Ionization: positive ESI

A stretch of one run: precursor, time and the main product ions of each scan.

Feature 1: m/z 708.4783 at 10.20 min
157.1359 ... 109
309.2781 ... 201
355.2358 ... 119
437.2106 ... 82
445.2867 ... 96
491.0361 ... 82
549.3715 ... 85
564.4899 ... 126
607.2989 ... 85
607.3887 ... 184
647.8941 ... 130
650.9512 ... 119
706.0801 ... 89
706.1503 ... 1000
706.3595 ... 164
706.4815 ... 956
706.5604 ... 92
706.8145 ... 597
706.8752 ... 113
708.4797 ... 792

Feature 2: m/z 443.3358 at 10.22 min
137.0588 ... 44
162.9579 ... 52
173.0699 ... 38
175.9983 ... 42
177.0910 ... 63
183.0467 ... 46
221.1842 ... 57
226.9507 ... 59
273.1397 ... 44
287.1163 ... 34
293.1824 ... 42
297.1307 ... 38
336.1455 ... 36
374.9124 ... 36
394.9855 ... 84
422.9555 ... 46
440.9726 ... 44
441.1991 ... 80
441.2438 ... 40
441.2908 ... 34
441.3371 ... 222
443.3338 ... 1000

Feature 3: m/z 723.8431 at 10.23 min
101.0973 ... 330
166.1243 ... 159
387.2392 ... 188
400.2715 ... 250
663.4424 ... 295
685.4335 ... 1000
685.9899 ... 176
686.4187 ... 176
701.9896 ... 295
705.4601 ... 170
718.1894 ... 233
720.1636 ... 239
720.6032 ... 222
721.1396 ... 233
721.4318 ... 159
721.7733 ... 295
721.9889 ... 511

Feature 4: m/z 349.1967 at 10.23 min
115.9621 ... 329
135.0110 ... 281
145.1026 ... 220
223.1393 ... 342
236.9280 ... 317
238.1218 ... 293
249.1373 ... 342
286.9831 ... 439
291.1155 ... 220
322.0022 ... 378
331.1486 ... 305
331.1929 ... 402
332.0942 ... 195
347.0926 ... 427
347.1848 ... 1000
347.2639 ... 207

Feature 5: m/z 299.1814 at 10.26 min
129.9859 ... 64
131.1000 ... 82
172.9857 ... 52
178.0973 ... 76
185.8891 ... 76
209.0807 ... 98
212.9934 ... 73
253.0225 ... 85
256.1373 ... 125
283.1768 ... 146
284.0692 ... 67
297.1660 ... 55
299.1805 ... 1000

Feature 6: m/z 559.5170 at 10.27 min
127.1151 ... 29
162.0547 ... 36
220.9762 ... 33
232.9135 ... 39
248.9700 ... 28
251.1574 ... 42
265.9649 ... 54
282.2751 ... 25
305.1263 ... 32
328.1831 ... 36
331.8394 ... 28
338.8728 ... 36
355.1725 ... 30
371.2412 ... 30
378.1690 ... 26
380.9925 ... 28
387.0687 ... 30
408.9606 ... 64
415.1314 ... 54
444.9847 ... 30
446.7796 ... 35
454.9223 ... 25
495.5257 ... 32
499.0452 ... 44
510.9955 ... 36
515.1544 ... 23
531.1276 ... 23
533.0953 ... 26
547.4349 ... 30
557.1931 ... 36
557.3024 ... 49
557.3693 ... 33
557.4367 ... 41
557.4866 ... 70
559.5226 ... 1000

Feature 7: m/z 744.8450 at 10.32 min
119.0900 ... 130
165.9226 ... 101
181.9461 ... 117
226.9531 ... 97
249.0385 ... 101
267.1582 ... 130
305.1583 ... 101
349.2009 ... 121
350.1660 ... 138
393.1788 ... 97
453.8022 ... 170
470.3227 ... 117
485.0898 ... 97
521.3635 ... 138
525.8561 ... 105
526.7770 ... 121
583.9185 ... 130
634.4058 ... 105
641.4398 ... 121
664.5602 ... 130
693.5336 ... 93
725.4697 ... 267
725.8273 ... 130
726.1425 ... 158
740.7390 ... 101
741.4562 ... 97
741.5115 ... 101
742.2667 ... 154
742.5718 ... 101
743.0148 ... 215
743.2286 ... 162
743.3397 ... 182
744.8375 ... 1000

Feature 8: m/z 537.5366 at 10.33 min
132.9841 ... 59
153.0651 ... 54
181.0807 ... 40
203.0493 ... 90
243.0243 ... 69
257.0082 ... 46
266.7964 ... 38
267.1064 ... 42
281.2947 ... 136
282.2793 ... 916
283.2796 ... 283
290.1768 ... 38
299.3145 ... 159
300.2930 ... 40
319.8145 ... 73
342.9652 ... 52
355.1527 ... 84
359.1799 ... 50
367.1574 ... 40
368.9937 ... 40
369.1599 ... 40
371.1631 ... 56
371.8442 ... 50
400.1449 ... 38
404.9690 ... 40
427.0132 ... 50
430.0345 ... 56
449.9169 ... 59
464.3736 ... 44
467.0037 ... 52
473.0001 ... 44
489.8275 ... 59
535.1500 ... 44
535.3553 ... 40
535.8843 ... 44
537.5381 ... 1000

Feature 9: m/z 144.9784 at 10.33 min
115.9731 ... 34
121.9656 ... 1000
122.9617 ... 38
123.9641 ... 32
131.9627 ... 169
144.9812 ... 249

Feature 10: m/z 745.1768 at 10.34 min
101.0948 ... 268
175.1506 ... 139
233.1722 ... 215
301.1917 ... 134
325.2381 ... 201
544.8823 ... 144
570.3862 ... 187
640.9271 ... 153
642.5458 ... 158
659.4511 ... 191
720.0137 ... 163
726.0215 ... 153
735.0026 ... 153
740.7840 ... 158
741.5396 ... 134
741.7111 ... 163
742.2534 ... 239
742.4581 ... 172
742.5540 ... 144
742.6115 ... 167
742.6830 ... 144
742.8543 ... 244
743.0168 ... 244
743.1790 ... 153
743.4537 ... 158
743.5257 ... 502
745.1758 ... 1000

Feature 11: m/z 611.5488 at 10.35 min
90.9737 ... 99
137.0538 ... 68
173.0780 ... 99
196.0656 ... 72
204.9733 ... 65
213.1098 ... 82
235.1793 ... 68
238.9170 ... 72
253.1211 ... 65
261.1324 ... 75
267.1518 ... 58
268.1586 ... 92
276.1224 ... 65
277.0361 ... 85
283.2641 ... 82
285.1373 ... 61
307.1563 ... 55
309.1793 ... 106
329.2337 ... 58
373.0958 ... 65
421.2500 ... 68
429.2106 ... 78
442.2580 ... 58
447.2793 ... 78
461.0582 ... 78
551.2978 ... 96
573.0308 ... 55
608.4409 ... 85
608.9281 ... 89
608.9703 ... 92
609.0616 ... 78
609.3242 ... 75
609.3576 ... 61
609.4451 ... 283
609.9438 ... 174
611.5461 ... 1000

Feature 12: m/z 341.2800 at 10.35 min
115.9595 ... 1000
198.0890 ... 531
215.1774 ... 937
283.1461 ... 500
308.7347 ... 875
310.1450 ... 656
331.0658 ... 656
339.1770 ... 844
339.2039 ... 719
339.2520 ... 719

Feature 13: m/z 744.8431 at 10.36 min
115.0762 ... 107
137.0590 ... 91
244.1634 ... 164
286.8558 ... 110
369.2057 ... 102
387.2445 ... 86
516.3279 ... 105
685.4660 ... 83
703.4608 ... 97
707.4699 ... 99
725.4785 ... 129
726.1671 ... 78
726.4990 ... 123
731.2688 ... 86
734.5597 ... 97
741.0168 ... 88
741.3875 ... 86
741.4570 ... 94
742.0150 ... 88
742.5546 ... 204
742.7695 ... 110
743.0361 ... 113
743.1681 ... 177
743.2498 ... 252
743.3119 ... 86
744.8410 ... 1000

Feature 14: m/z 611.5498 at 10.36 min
89.0576 ... 58
112.0844 ... 87
181.1244 ... 67
217.0956 ... 67
226.1357 ... 106
226.9660 ... 93
235.0738 ... 77
245.2304 ... 103
253.1433 ... 96
257.0950 ... 64
279.1167 ... 87
295.0919 ... 70
313.2033 ... 70
326.9424 ... 96
340.9612 ... 64
340.9996 ... 64
345.1567 ... 80
354.3485 ... 64
389.0016 ... 61
440.9577 ... 103
470.2581 ... 64
485.8643 ... 61
527.0268 ... 74
544.3069 ... 70
548.9629 ... 70
571.0522 ... 67
589.3091 ... 61
592.3683 ... 77
608.0569 ... 170
608.4478 ... 336
608.9361 ... 138
609.0950 ... 74
609.3478 ... 128
609.4429 ... 327
609.9456 ... 234
611.5495 ... 1000

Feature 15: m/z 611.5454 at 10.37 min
123.0419 ... 66
157.1371 ... 78
193.0113 ... 48
217.1050 ... 54
224.0503 ... 45
226.1196 ... 62
240.9763 ... 37
253.1143 ... 39
264.0320 ... 35
270.9911 ... 68
272.9727 ... 39
301.2798 ... 39
320.8825 ... 41
329.0229 ... 43
365.1645 ... 58
377.1603 ... 41
436.6819 ... 39
441.0225 ... 50
441.3638 ... 62
443.1896 ... 54
444.2397 ... 58
445.0249 ... 45
473.1067 ... 76
505.3312 ... 37
589.0218 ... 39
607.9410 ... 50
608.4443 ... 91
608.7496 ... 37
608.9509 ... 41
609.0933 ... 159
609.3181 ... 58
609.4497 ... 341
609.5076 ... 83
609.8154 ... 89
609.9423 ... 329
611.5462 ... 1000

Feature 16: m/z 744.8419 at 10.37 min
161.1340 ... 69
227.0202 ... 74
227.1207 ... 74
237.1126 ... 130
247.0550 ... 64
247.8171 ... 81
316.7263 ... 62
323.1879 ... 67
352.0086 ... 64
387.2718 ... 106
409.2703 ... 64
466.2141 ... 64
495.1123 ... 62
505.0097 ... 64
653.8309 ... 64
667.4077 ... 71
685.4680 ... 69
699.9559 ... 74
701.1516 ... 84
725.4995 ... 71
725.8079 ... 79
726.1767 ... 94
734.2460 ... 86
741.5192 ... 62
742.9059 ... 74
742.9869 ... 67
743.2096 ... 67
744.8388 ... 1000

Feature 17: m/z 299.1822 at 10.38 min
115.0570 ... 77
135.0016 ... 38
148.9729 ... 53
162.9333 ... 36
201.1040 ... 38
235.0316 ... 36
253.1740 ... 123
283.1715 ... 157
297.1330 ... 81
299.1838 ... 1000

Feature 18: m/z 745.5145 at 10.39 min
115.0751 ... 104
234.1864 ... 74
293.1983 ... 67
321.0191 ... 85
351.2319 ... 72
396.9258 ... 85
422.3083 ... 83
467.3147 ... 95
469.3216 ... 67
609.7621 ... 99
659.0064 ... 67
673.3964 ... 69
677.4613 ... 90
681.6437 ... 72
697.0865 ... 85
725.8264 ... 286
726.1739 ... 88
726.4942 ... 74
735.8232 ... 72
742.4700 ... 72
742.8620 ... 67
742.9987 ... 102
743.1674 ... 67
743.2551 ... 72
743.2928 ... 102
743.5159 ... 139
744.0095 ... 132
745.5143 ... 1000

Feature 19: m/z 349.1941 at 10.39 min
89.0604 ... 311
123.0799 ... 189
144.9529 ... 255
256.0111 ... 244
333.1639 ... 200
336.0952 ... 244
347.1791 ... 1000
347.2068 ... 533

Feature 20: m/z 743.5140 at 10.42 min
101.0625 ... 591
150.9856 ... 750
152.0871 ... 773
210.0111 ... 591
267.1740 ... 614
299.1585 ... 614
309.2934 ... 773
312.2928 ... 636
319.0937 ... 727
329.2251 ... 591
353.2528 ... 705
401.2189 ... 591
485.2339 ... 614
496.3217 ... 727
519.3595 ... 636
567.8844 ... 614
668.0216 ... 636
684.9564 ... 727
726.5141 ... 682
737.8510 ... 909
738.5337 ... 659
739.7248 ... 682
740.0588 ... 1000
740.5325 ... 955
741.5425 ... 591
742.0048 ... 727
743.5211 ... 932

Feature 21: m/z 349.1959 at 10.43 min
117.9617 ... 235
179.0883 ... 423
181.9897 ... 294
267.1245 ... 200
285.8688 ... 271
291.1548 ... 259
307.1757 ... 259
333.2111 ... 459
347.1682 ... 1000
347.2047 ... 200

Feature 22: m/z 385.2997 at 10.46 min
87.0442 ... 46
132.9912 ... 44
159.0405 ... 38
176.9887 ... 52
199.0619 ... 44
217.9241 ... 46
250.1549 ... 46
255.1076 ... 36
287.0626 ... 52
297.7907 ... 54
383.1862 ... 48
383.2330 ... 83
383.2795 ... 171
383.3133 ... 73
385.2946 ... 1000

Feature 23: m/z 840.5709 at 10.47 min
123.0332 ... 337
135.0081 ... 424
157.1145 ... 457
159.1344 ... 283
309.2786 ... 337
373.7613 ... 272
503.0061 ... 293
518.3122 ... 348
541.0426 ... 381
561.1583 ... 283
686.9774 ... 326
703.1332 ... 283
729.2780 ... 348
745.5211 ... 304
745.8627 ... 293
752.5110 ... 293
777.0297 ... 283
793.5052 ... 293
797.2100 ... 304
798.8262 ... 381
804.5433 ... 500
805.0790 ... 272
836.6141 ... 381
837.0351 ... 402
837.5775 ... 402
837.8683 ... 315
838.0895 ... 381
838.5320 ... 315
839.0633 ... 457
840.5671 ... 1000

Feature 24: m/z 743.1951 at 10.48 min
87.0460 ... 465
228.8190 ... 394
261.1323 ... 380
286.8626 ... 394
380.2381 ... 465
401.2417 ... 648
410.2580 ... 479
431.2850 ... 423
477.5685 ... 465
496.3375 ... 423
654.4484 ... 423
672.6484 ... 423
685.4506 ... 450
739.2509 ... 760
739.5450 ... 605
739.5977 ... 577
739.6467 ... 493
739.7736 ... 929
739.8325 ... 944
740.0305 ... 662
740.5109 ... 704
740.8299 ... 718
741.2653 ... 1000
741.5471 ... 704

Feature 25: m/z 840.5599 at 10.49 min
104.9940 ... 99
117.0937 ... 103
247.2442 ... 117
264.1693 ... 110
433.2751 ... 113
487.8193 ... 92
563.3751 ... 117
567.3696 ... 96
696.4578 ... 131
700.4788 ... 103
727.4849 ... 135
736.4922 ... 152
759.0286 ... 96
760.7786 ... 99
762.0200 ... 99
765.8452 ... 124
780.6292 ... 92
794.1151 ... 96
803.7161 ... 138
804.5486 ... 131
836.5021 ... 92
836.5848 ... 177
837.0798 ... 167
837.5588 ... 163
838.0499 ... 113
838.1116 ... 149
838.5939 ... 192
838.9257 ... 113
840.5695 ... 1000

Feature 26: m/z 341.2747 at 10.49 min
80.9485 ... 513
135.0411 ... 820
160.9906 ... 615
187.1131 ... 744
203.0590 ... 769
217.1035 ... 538
275.9958 ... 436
322.2037 ... 615
339.1776 ... 1000
339.2529 ... 820
